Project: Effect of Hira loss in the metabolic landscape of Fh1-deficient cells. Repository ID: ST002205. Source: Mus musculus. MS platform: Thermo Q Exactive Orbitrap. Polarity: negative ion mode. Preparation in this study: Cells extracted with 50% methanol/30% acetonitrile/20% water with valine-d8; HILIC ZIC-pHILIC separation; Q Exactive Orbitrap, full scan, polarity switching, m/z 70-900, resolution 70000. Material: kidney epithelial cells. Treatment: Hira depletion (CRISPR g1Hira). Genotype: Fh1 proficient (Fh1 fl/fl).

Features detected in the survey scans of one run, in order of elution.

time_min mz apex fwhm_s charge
10.59 131.083 6.9e5 9 -
10.59 78.959 3.4e5 13 -
10.59 497.095 1.1e5 7 -
10.59 248.078 1.1e5 7 -
10.59 141.067 1.1e5 17 -
10.61 174.089 9.1e5 9 -
10.61 198.955 2.0e5 21 -
10.61 174.947 1.0e5 6 -
10.61 102.038 9.7e4 14 -
10.61 264.161 9.4e4 23 -
10.63 175.025 5.9e5 10 -
10.63 76.970 3.9e5 53 -
10.63 144.067 2.1e5 32 -
10.63 538.147 2.0e5 8 -
10.63 232.060 2.0e5 8 -
10.63 185.093 1.1e5 13 -
10.63 126.056 1.0e5 9 -
10.63 110.000 9.7e4 6 -
10.63 126.905 9.6e4 9 -
10.65 121.030 1.1e6 167 -
10.65 116.035 2.8e5 14 -
10.65 71.014 1.9e5 10 -
10.65 148.041 1.3e5 27 -
10.65 232.925 1.1e5 6 -
10.65 170.046 1.0e5 17 -
10.66 187.073 2.5e5 10 -
10.66 80.917 1.4e5 16 -
10.66 254.883 9.7e4 8 -
10.66 94.993 9.1e4 6 -
10.68 194.906 2.8e5 13 -
10.68 204.052 2.5e5 10 -
10.68 155.035 1.4e5 29 -
10.68 252.885 1.4e5 9 -
10.68 166.023 1.1e5 15 -
10.68 636.147 9.2e4 13 -
10.70 243.063 4.0e5 10 -
10.70 262.071 1.7e5 8 -
10.70 78.919 1.3e5 13 -
10.70 191.057 1.1e5 14 -
10.70 198.992 1.1e5 14 -
10.70 116.929 8.7e4 7 -
10.72 76.970 3.1e5 69 -
10.72 474.148 2.7e5 12 1
10.72 305.996 2.5e5 7 -
10.72 383.974 1.5e5 8 -
10.72 127.040 9.9e4 18 -
10.74 132.024 4.9e5 10 -
10.74 132.023 1.7e5 17 -
10.74 265.084 1.2e5 8 -
10.74 461.097 1.0e5 8 -
10.76 140.036 1.4e5 60 -
10.76 266.741 9.5e4 8 -
10.78 160.062 7.0e5 14 -
10.78 74.025 3.6e5 8 -
10.78 132.070 2.5e5 13 -
10.78 132.013 1.2e5 7 -
10.78 796.227 1.1e5 6 -
10.80 287.050 5.5e5 9 -
10.80 154.012 5.0e5 10 -
10.80 343.118 4.3e5 10 -
10.80 71.014 2.2e5 8 -
10.80 265.068 1.5e5 8 -
10.80 337.079 1.5e5 10 -
10.80 448.135 1.1e5 6 -
10.82 122.985 1.2e6 6 -
10.82 315.097 1.0e6 9 1
10.82 114.020 9.6e5 15 1
10.82 209.013 8.8e5 8 1
10.82 125.900 3.1e5 18 -
10.82 631.201 2.1e5 8 -
10.82 272.055 2.0e5 13 -
10.84 489.144 6.8e5 18 1
10.84 291.084 2.1e5 10 -
10.84 814.267 1.1e5 7 -
10.84 221.151 9.7e4 31 -
10.84 805.247 8.9e4 9 -
10.86 95.962 1.9e5 7 -
10.88 172.143 2.0e5 31 -
10.88 681.229 9.7e4 10 -
10.88 180.067 9.3e4 13 -
10.90 131.992 1.3e5 9 -
10.90 211.134 1.0e5 7 -
10.90 94.993 9.6e4 13 -
10.91 200.070 5.2e5 15 -
10.91 159.030 3.5e5 23 -
10.91 154.028 3.1e5 17 -
10.91 138.980 2.5e5 16 -
10.91 341.110 1.3e5 27 -
10.91 196.073 1.2e5 13 -
10.91 169.047 1.0e5 9 -
10.91 132.019 1.0e5 9 -
10.93 280.036 1.3e6 14 1
10.93 427.126 7.8e5 13 1
10.93 548.192 4.5e5 13 -
10.93 365.125 4.5e5 14 1
10.93 187.025 1.5e5 13 -
10.93 343.092 1.2e5 9 -
10.93 166.028 1.1e5 14 -
10.93 145.124 9.0e4 12 -
10.95 334.126 2.2e5 10 -
10.95 242.080 2.0e5 14 -
10.95 229.060 1.7e5 16 -
10.95 576.214 1.2e5 9 -
10.95 731.258 1.2e5 10 -
10.95 132.071 1.1e5 8 -
10.95 99.022 1.1e5 7 -
10.95 260.037 9.0e4 15 -
10.97 228.065 1.1e6 15 1
10.97 74.025 3.2e5 12 -
10.97 95.962 2.7e5 7 -
10.97 218.036 2.2e5 14 -
10.97 244.047 1.5e5 17 -
10.97 180.952 1.4e5 14 -
10.97 256.237 1.0e5 7 -
10.97 213.018 1.0e5 8 -
10.99 226.049 7.5e5 15 -
10.99 382.551 3.5e5 8 2
10.99 98.974 1.7e5 15 -
10.99 151.040 1.5e5 73 -
10.99 766.109 1.4e5 12 -
10.99 244.073 1.4e5 12 -
10.99 244.071 1.2e5 17 -
10.99 181.015 1.0e5 13 -
10.99 672.210 9.0e4 12 -
11.01 243.099 9.7e5 10 1
11.01 349.121 3.9e5 15 -
11.01 322.037 1.1e5 15 -
11.01 240.144 1.0e5 13 -
11.01 83.014 9.7e4 16 -
11.01 423.031 9.0e4 8 -
11.03 217.083 1.0e6 13 1
11.03 103.999 8.2e5 12 -
11.03 112.041 5.6e5 6 -
11.03 95.962 2.5e5 4 -
11.03 296.039 1.7e5 8 -
11.03 102.064 1.4e5 30 -
11.03 283.106 1.3e5 6 -
11.03 449.108 1.2e5 12 -
11.03 170.083 1.1e5 6 -
11.11 88.040 1.1e6 22 -
11.11 173.009 4.7e5 13 -
11.11 104.035 3.9e5 32 -
11.11 74.024 2.4e5 6 -
11.11 202.036 1.6e5 7 -
11.13 280.104 3.1e5 10 1
11.13 227.093 1.3e5 22 -
11.13 223.029 1.1e5 58 -
11.13 137.025 9.3e4 35 -
11.13 728.256 8.9e4 7 -
11.15 247.094 1.2e6 9 1
11.15 545.189 1.9e5 12 -
11.15 240.088 1.8e5 23 -
11.15 238.128 1.1e5 21 -
11.15 145.124 9.5e4 12 -
11.17 87.009 1.1e6 6 -
11.17 80.965 3.8e5 30 -
11.17 185.057 3.5e5 8 -
11.17 370.082 2.8e5 10 -
11.17 185.046 2.0e5 30 -
11.17 244.120 1.4e5 18 -
11.17 231.088 1.4e5 17 -
11.17 192.014 1.3e5 6 -
11.17 221.013 1.3e5 14 -
11.17 158.054 1.2e5 8 -
11.17 84.045 1.1e5 9 -
11.17 511.126 1.1e5 16 -
11.17 382.102 9.9e4 6 -
11.17 189.077 9.6e4 21 -
11.17 129.039 9.3e4 5 -
11.17 131.046 8.7e4 5 -
11.19 134.047 1.1e6 20 1
11.19 118.051 5.6e5 60 -
11.19 304.062 5.1e5 15 -
11.19 80.917 2.8e5 6 -
11.19 177.041 2.2e5 23 -
11.19 205.053 1.9e5 10 -
11.19 149.097 1.5e5 7 -
11.19 162.041 1.3e5 8 -
11.19 113.061 1.2e5 9 -
11.19 239.078 1.1e5 12 -
11.19 199.098 9.2e4 21 -
11.19 257.067 8.8e4 20 -
11.20 154.062 9.6e5 15 1
11.20 269.090 8.8e5 10 1
11.20 274.105 6.2e5 9 1
11.20 362.123 4.3e5 9 1
11.20 167.997 4.3e5 9 -
11.20 282.034 3.4e5 13 -
11.20 141.020 3.1e5 53 -
11.20 162.049 2.6e5 24 -
11.20 157.014 2.5e5 12 -
11.20 288.084 2.5e5 8 -
11.20 555.156 2.2e5 7 -
11.20 125.025 2.2e5 13 -
11.20 725.253 2.1e5 8 -
11.20 383.101 1.8e5 10 -
11.20 284.099 1.7e5 16 -
11.20 201.039 1.6e5 13 -
11.20 298.115 1.3e5 16 -
11.20 306.101 1.3e5 16 -
